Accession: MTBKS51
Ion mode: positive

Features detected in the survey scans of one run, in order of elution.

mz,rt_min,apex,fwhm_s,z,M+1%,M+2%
186.957,0.08,4.5e1,16,-,-,-
128.953,0.09,6.4e1,21,-,-,-
186.962,0.20,3.6e1,4,-,-,-
145.931,0.26,3.2e1,11,-,-,-
102.012,0.31,3.1e1,6,-,-,-
130.009,0.36,3.1e1,31,-,-,-
186.960,0.37,3.7e1,6,-,-,-
186.958,0.42,3.6e1,4,-,-,-
143.960,0.48,4.7e1,13,-,-,-
118.944,0.57,3.5e1,28,-,-,-
117.939,0.57,3.7e1,7,-,-,-
128.952,0.60,6.6e1,12,-,-,-
118.945,0.62,3.2e1,12,-,-,-
112.112,0.67,8.3e1,3,-,-,-
147.174,0.69,5.2e1,3,-,-,-
129.141,0.70,8.4e1,5,-,-,-
105.005,0.71,6.7e1,5,-,-,-
771.834,0.71,6.4e1,4,-,-,-
152.038,0.71,3.8e1,3,-,-,-
102.974,0.71,3.4e1,3,-,-,-
644.866,0.72,1.1e2,3,-,-,-
560.862,0.72,1.1e2,3,-,-,-
588.812,0.72,1.0e2,4,-,-,-
524.904,0.72,1.0e2,3,-,-,-
416.881,0.72,9.3e1,4,-,-,-
411.928,0.72,8.7e1,3,-,-,-
784.827,0.72,8.3e1,3,-,-,-
770.833,0.72,7.8e1,4,-,-,-
626.867,0.72,7.7e1,3,-,-,-
123.043,0.72,7.4e1,5,-,-,-
772.830,0.72,7.2e1,3,-,-,-
100.027,0.72,7.1e1,3,-,-,-
788.814,0.72,6.5e1,3,1,46,-
513.892,0.72,6.2e1,4,-,-,-
787.818,0.72,6.2e1,3,-,-,-
133.002,0.72,5.3e1,5,-,-,-
545.863,0.72,5.0e1,3,-,-,-
817.785,0.72,4.9e1,3,-,-,-
744.821,0.72,4.5e1,4,-,-,-
611.887,0.72,4.1e1,3,-,-,-
